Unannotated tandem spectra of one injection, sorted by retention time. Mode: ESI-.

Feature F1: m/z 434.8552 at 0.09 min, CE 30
++++ over 60%: 265.1471
+++ 25 to 60%: 146.9648
++ 5 to 25%: 61.9879 / 116.9257 / 310.8706 / 318.8753 / 350.1234 / 372.8544
+ up to 5%: 121.9416 / 147.9642 / 267.1520 / 398.8157 / 398.8340

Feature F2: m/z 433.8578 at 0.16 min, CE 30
++++ over 60%: 146.9656
++ 5 to 25%: 61.9901 / 317.8938
+ up to 5%: 116.9274 / 162.9399 / 265.1402

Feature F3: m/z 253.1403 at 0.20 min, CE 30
++++ over 60%: 157.1239
++ 5 to 25%: 59.0150 / 61.9892 / 135.0450 / 157.0870 / 174.9354
+ up to 5%: 44.9993 / 57.9798 / 66.0091 / 91.0598 / 130.9480 / 158.9259 / 161.0272 / 171.1411 / 176.9337

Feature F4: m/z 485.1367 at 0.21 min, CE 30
++++ over 60%: 485.1411
+ up to 5%: 265.1374 / 317.1948 / 360.8384 / 400.8714 / 400.8925 / 422.8593 / 423.2216 / 466.8578

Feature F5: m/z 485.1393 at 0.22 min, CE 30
++++ over 60%: 485.1367
+ up to 5%: 400.8703 / 423.2225 / 466.8688

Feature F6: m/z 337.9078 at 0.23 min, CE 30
++++ over 60%: 248.9774
++ 5 to 25%: 61.9894 / 172.9643 / 194.9049 / 236.8948 / 248.1984 / 248.9978 / 254.9087 / 255.2393 / 257.9502 / 265.1454
+ up to 5%: 59.0130 / 146.9656 / 176.9326 / 265.1550 / 319.8960

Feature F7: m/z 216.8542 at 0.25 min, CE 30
++++ over 60%: 116.9305 / 199.8512
+++ 25 to 60%: 59.0151 / 61.9893 / 137.0241
++ 5 to 25%: 77.0399 / 95.0263 / 99.9259 / 119.0172 / 121.0293 / 157.1261 / 172.8822
+ up to 5%: 66.0046 / 76.9710 / 83.0515 / 98.9479 / 154.9154 / 158.9167

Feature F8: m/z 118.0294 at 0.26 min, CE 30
++++ over 60%: 100.9266
+ up to 5%: 61.9886 / 118.0317

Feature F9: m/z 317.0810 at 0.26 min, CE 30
++++ over 60%: 61.9891 / 146.9653
++ 5 to 25%: 116.9271 / 194.9061 / 255.2295 / 317.0805
+ up to 5%: 117.9299 / 147.0328 / 176.8896 / 199.1645 / 212.0477 / 216.9103 / 220.9091 / 280.8606

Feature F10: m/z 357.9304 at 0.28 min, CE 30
++++ over 60%: 61.9886
+++ 25 to 60%: 258.9241
+ up to 5%: 59.0139 / 61.8002

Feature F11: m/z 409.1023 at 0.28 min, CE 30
++++ over 60%: 59.0132 / 146.9682 / 265.1442 / 288.0851 / 391.2353
+++ 25 to 60%: 61.9884

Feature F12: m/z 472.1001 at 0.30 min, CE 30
++++ over 60%: 61.9889
+++ 25 to 60%: 248.9805
+ up to 5%: 146.9668 / 265.1506 / 409.1110 / 410.1227

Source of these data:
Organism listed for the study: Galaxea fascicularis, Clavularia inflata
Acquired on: ABI Sciex 6600 TripleTOF
Time: 72 h
Treatment: heat stress (33 °C)
Method: HILIC, negative mode
Material: whole coral holobiont
Sample: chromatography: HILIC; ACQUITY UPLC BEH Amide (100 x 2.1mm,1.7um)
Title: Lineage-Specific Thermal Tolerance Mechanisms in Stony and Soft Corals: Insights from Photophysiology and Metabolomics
